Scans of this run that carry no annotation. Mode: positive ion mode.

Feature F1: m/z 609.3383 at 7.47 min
peak  ProductMz  int
1  132.9870  5
2  158.9628  5
3  181.0824  4
4  193.0851  5
5  200.9552  12
6  609.3397  100

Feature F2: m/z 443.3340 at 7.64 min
peak  ProductMz  int
1  209.0766  5
2  443.3350  100

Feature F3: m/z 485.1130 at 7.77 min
peak  ProductMz  int
1  128.9561  5
2  132.9897  6
3  158.9619  5
4  195.0997  6
5  263.0504  4
6  485.1143  100

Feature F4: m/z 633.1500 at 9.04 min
peak  ProductMz  int
1  90.9791  1
2  158.9656  3
3  200.9546  1
4  223.0614  1
5  223.9149  1
6  226.8746  2
7  226.9531  7
8  235.1401  1
9  242.8514  1
10  291.8981  1
11  294.8690  3
12  356.0681  1
13  357.0664  2
14  362.8652  1
15  382.1881  1
16  631.4633  1
17  633.1509  100

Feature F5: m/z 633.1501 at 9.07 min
peak  ProductMz  int
1  158.9627  12
2  190.9226  6
3  197.0786  6
4  221.1100  4
5  226.8791  9
6  226.9539  21
7  232.9330  4
8  294.8605  12
9  362.8478  8
10  633.1485  100

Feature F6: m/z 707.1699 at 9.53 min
peak  ProductMz  int
1  80.9468  1
2  123.0401  2
3  158.9633  2
4  174.9521  2
5  184.0734  5
6  185.0746  2
7  190.9249  1
8  200.9527  6
9  209.0777  1
10  216.9203  1
11  226.9497  3
12  227.9508  1
13  232.9121  2
14  310.8363  1
15  310.9283  1
16  336.9240  1
17  356.0545  1
18  368.8864  1
19  378.9153  2
20  404.9213  1
21  420.9073  1
22  476.7563  1
23  551.3362  1
24  705.4963  2
25  707.1683  100

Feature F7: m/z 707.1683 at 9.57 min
peak  ProductMz  int
1  123.0396  4
2  124.9977  4
3  132.9931  4
4  158.9650  15
5  174.9549  4
6  184.0728  66
7  195.1032  4
8  200.9517  33
9  205.0456  4
10  216.9224  11
11  226.9518  30
12  234.9086  5
13  235.0934  5
14  242.8465  4
15  310.9277  8
16  329.1327  3
17  336.9308  9
18  349.2729  4
19  362.9260  4
20  368.8840  6
21  369.1869  4
22  378.9268  4
23  437.1875  5
24  707.1696  100

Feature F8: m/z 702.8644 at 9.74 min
peak  ProductMz  int
1  90.9755  3
2  123.0460  3
3  137.0588  3
4  158.9654  23
5  181.0829  7
6  184.0742  31
7  190.9216  3
8  197.0801  4
9  198.0869  3
10  200.9534  4
11  216.9220  6
12  226.8790  3
13  226.9518  100
14  231.0621  3
15  233.9186  3
16  255.1200  3
17  294.8667  5
18  294.9391  5
19  307.1476  3
20  360.8566  5
21  362.9254  13
22  363.9289  4
23  430.9159  7
24  504.8773  3
25  699.9908  3
26  701.3215  3

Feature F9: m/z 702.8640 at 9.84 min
peak  ProductMz  int
1  90.9755  8
2  125.0006  2
3  158.9628  25
4  179.1095  3
5  184.0736  34
6  185.0779  3
7  195.0980  3
8  197.0808  2
9  200.9506  8
10  216.9209  5
11  218.9205  6
12  226.9512  100
13  227.9546  3
14  255.1326  2
15  271.1136  3
16  291.9049  3
17  293.1656  3
18  294.8697  4
19  294.9369  7
20  311.1422  3
21  336.9266  4
22  362.8577  3
23  362.9272  24
24  364.9250  3
25  430.9164  5
26  529.4671  2
27  699.3737  3
28  699.9891  3

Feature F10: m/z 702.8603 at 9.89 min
peak  ProductMz  int
1  90.9766  3
2  123.0431  4
3  158.9635  24
4  184.0731  12
5  200.9539  8
6  216.9277  3
7  218.9175  3
8  226.9514  100
9  227.9541  6
10  228.9531  3
11  232.9133  3
12  294.9373  6
13  343.1798  2
14  362.9267  12
15  368.8860  3
16  430.9146  5
17  699.4008  2

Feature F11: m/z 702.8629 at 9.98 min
peak  ProductMz  int
1  90.9770  8
2  123.0401  3
3  158.9628  11
4  184.0719  12
5  195.1014  2
6  200.9506  5
7  216.9216  3
8  226.9513  100
9  227.9557  6
10  228.9554  2
11  237.1107  3
12  255.1224  2
13  291.9006  3
14  294.9376  5
15  362.9265  9
16  381.1952  2
17  430.9112  6
18  671.3943  3
19  699.5558  2

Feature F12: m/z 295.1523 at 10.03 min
peak  ProductMz  int
1  90.9772  100
2  92.9846  4
3  158.9642  35
4  179.0703  14
5  226.9550  11
6  233.1153  5
7  235.0920  5
8  237.1102  28

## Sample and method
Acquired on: maXis
Study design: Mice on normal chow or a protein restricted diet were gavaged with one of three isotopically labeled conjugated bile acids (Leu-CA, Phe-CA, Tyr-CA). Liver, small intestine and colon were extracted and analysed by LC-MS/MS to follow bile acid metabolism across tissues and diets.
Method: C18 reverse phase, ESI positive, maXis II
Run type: blank
Project: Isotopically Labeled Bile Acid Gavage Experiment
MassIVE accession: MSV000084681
